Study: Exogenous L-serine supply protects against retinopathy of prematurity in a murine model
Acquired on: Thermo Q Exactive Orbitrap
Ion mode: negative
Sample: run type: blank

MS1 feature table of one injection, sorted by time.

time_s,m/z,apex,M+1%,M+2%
246,337.1830,1.2e4,-,-
246,280.0940,1.2e4,-,-
246,158.0582,1.1e4,-,-
246,327.1895,1.1e4,-,-
246,309.1206,8.0e3,-,-
248,157.0855,2.2e4,-,-
248,163.1113,1.2e4,-,-
248,197.9924,9.5e3,-,-
249,215.1036,2.2e4,-,-
249,84.7218,1.6e4,-,-
249,153.0766,1.5e4,-,-
249,178.0800,1.5e4,-,-
249,136.0137,1.5e4,-,-
249,209.0567,1.5e4,-,-
249,235.0724,1.4e4,-,-
249,279.1099,1.3e4,-,-
249,106.0990,1.3e4,-,-
249,132.0302,1.2e4,-,-
249,74.0234,1.1e4,-,-
249,290.1148,1.1e4,-,-
249,132.0279,9.4e3,-,-
249,906.1258,8.8e3,-,-
249,254.2193,8.7e3,-,-
249,283.1765,8.0e3,-,-
249,827.9872,7.9e3,-,-
250,134.0461,3.3e4,-,-
250,218.0669,2.0e4,-,-
250,226.1084,1.8e4,-,-
250,111.0378,1.6e4,-,-
250,109.0186,1.2e4,-,-
252,83.0100,1.6e4,-,-
252,256.0940,1.5e4,-,-
252,121.0269,1.5e4,-,-
252,226.0914,1.3e4,-,-
253,245.0779,1.1e4,-,-
254,86.0316,9.3e3,-,-
256,119.0349,3.5e4,-,-
256,103.0288,1.2e4,-,-
256,271.0937,1.0e4,-,-
257,176.0926,2.8e4,-,-
257,170.0708,2.4e4,-,-
257,230.0670,1.6e4,-,-
257,221.9406,1.5e4,-,-
257,174.0851,1.4e4,-,-
257,271.1302,1.3e4,-,-
257,211.0974,1.3e4,-,-
257,293.1259,1.3e4,-,-
257,91.0124,1.2e4,-,-
257,125.0534,1.2e4,-,-
257,130.0270,1.2e4,-,-
257,203.0753,1.1e4,-,-
257,191.1063,1.1e4,-,-
257,279.6727,1.1e4,-,-
257,280.1304,9.6e3,-,-
257,268.1303,8.6e3,-,-
257,260.1141,8.2e3,-,-
257,231.0874,7.4e3,-,-
258,144.0473,2.7e4,-,-
258,130.9297,1.9e4,-,-
258,276.0990,1.2e4,-,-
258,215.0560,6.6e3,-,-
260,84.7225,1.8e4,-,-
260,156.0300,1.2e4,-,-
260,135.9694,8.8e3,-,-
261,906.1356,8.9e3,-,-
262,179.0559,3.5e4,-,-
262,250.0834,1.8e4,-,-
262,267.2317,1.7e4,-,-
262,217.0910,1.5e4,-,-
262,134.9716,1.4e4,-,-
262,254.1035,1.4e4,-,-
262,87.0187,1.3e4,-,-
262,327.1895,1.3e4,-,-
262,235.9524,1.1e4,-,-
262,183.0102,1.1e4,-,-
262,180.0399,1.0e4,-,-
262,146.0475,9.1e3,-,-
262,97.0506,8.9e3,-,-
262,256.1191,8.5e3,-,-
264,192.0144,1.7e4,-,-
264,100.6823,1.5e4,-,-
264,83.0102,1.4e4,-,-
264,574.9789,1.4e4,-,-
264,176.0195,1.4e4,-,-
264,107.0600,1.3e4,-,-
264,85.0030,1.3e4,-,-
264,221.0294,1.3e4,-,-
264,143.0698,1.2e4,-,-
264,293.1783,1.1e4,-,-
264,277.0006,1.1e4,-,-
264,255.3057,9.0e3,-,-
264,258.0983,8.8e3,-,-
264,489.9273,8.3e3,-,-
265,94.0034,2.1e4,-,-
265,401.0766,1.5e4,-,-
265,341.2053,8.9e3,-,-
265,203.8329,8.2e3,-,-
266,183.0297,1.2e4,-,-
266,143.0811,1.0e4,-,-
267,96.0190,1.5e4,-,-
267,258.9198,1.5e4,-,-
267,191.0753,1.5e4,-,-
267,258.1097,1.3e4,-,-
267,143.0473,1.2e4,-,-
267,195.9044,1.0e4,-,-
269,233.9229,1.5e4,-,-
269,117.9272,1.1e4,-,-
270,185.0648,9.9e3,-,-
270,97.0030,9.9e3,-,-
270,162.0488,9.8e3,-,-
270,323.1675,9.3e3,-,-
271,107.0552,3.6e4,-,-
271,88.4906,1.4e4,-,-
271,234.9202,8.4e3,-,-
273,109.0029,1.2e4,-,-
273,204.1228,1.2e4,-,-
273,231.0874,1.1e4,-,-
273,78.3549,1.0e4,-,-
273,273.1095,1.0e4,-,-
274,158.0582,1.1e4,-,-
274,215.0753,7.8e3,-,-
274,119.0390,7.8e3,-,-
275,189.0403,1.4e4,-,-
275,150.0488,1.3e4,-,-
275,247.0936,1.3e4,-,-
275,235.9738,9.4e3,-,-
277,134.0433,9.3e3,-,-
278,110.0234,2.1e4,-,-
278,124.0582,2.0e4,-,-
278,296.1253,1.3e4,-,-
278,153.0290,1.3e4,-,-
278,163.1113,1.2e4,-,-
278,219.0985,1.1e4,-,-
278,155.0446,9.5e3,-,-
278,188.0200,9.5e3,-,-
278,162.0851,9.4e3,-,-
278,226.5357,9.2e3,-,-
278,118.9920,7.9e3,-,-
279,176.0644,2.0e4,-,-
279,93.0196,1.8e4,-,-
279,85.0394,1.5e4,-,-
279,221.1030,1.5e4,-,-
279,156.0300,1.4e4,-,-
279,69.9184,1.2e4,-,-
279,166.0970,1.1e4,-,-
279,239.0674,1.1e4,-,-
279,188.0644,1.1e4,-,-
279,574.9939,1.0e4,-,-
279,213.0961,9.7e3,-,-
279,182.0920,7.7e3,-,-
279,227.0925,7.6e3,-,-
279,69.8922,7.4e3,-,-
281,133.9981,2.2e4,-,-
281,108.0440,1.6e4,-,-
281,311.2943,1.5e4,-,-
281,148.0865,1.3e4,-,-
281,85.0031,1.3e4,-,-
281,462.3141,1.2e4,-,-
281,132.0295,1.1e4,-,-
281,100.6823,1.1e4,-,-
281,353.9604,1.1e4,-,-
281,279.6734,8.9e3,-,-
281,255.1580,8.7e3,-,-
282,244.0827,1.7e4,-,-
282,105.0319,1.4e4,-,-
282,309.1517,1.3e4,-,-
282,91.0126,1.2e4,-,-
282,284.1253,1.1e4,-,-
282,232.1190,1.0e4,-,-
282,91.0445,9.2e3,-,-
282,132.0827,8.1e3,-,-
282,83.8190,7.2e3,-,-
283,107.0545,3.4e4,-,-
283,185.0692,1.8e4,-,-
283,196.9706,1.4e4,-,-
283,906.1343,1.2e4,-,-
283,256.1191,1.1e4,-,-
283,162.0532,1.1e4,-,-
283,109.0598,1.1e4,-,-
285,94.0398,3.3e4,-,-
285,215.0925,3.3e4,-,-
285,123.0661,3.2e4,-,-
285,240.0878,3.0e4,-,-
285,180.0763,2.7e4,-,-
285,187.0974,2.6e4,-,-
285,160.0865,2.2e4,-,-
285,153.0654,1.6e4,-,-
285,175.0974,1.6e4,-,-
285,74.0235,1.5e4,-,-
285,147.0742,1.4e4,-,-
285,178.0970,1.4e4,-,-
285,115.5794,1.4e4,-,-
285,78.3864,1.4e4,-,-
285,143.0474,1.4e4,-,-
285,157.3163,1.4e4,-,-
285,276.0991,1.3e4,-,-
285,206.1032,1.3e4,-,-
285,202.1084,1.3e4,-,-
285,195.0873,1.2e4,-,-
285,78.3552,1.1e4,-,-
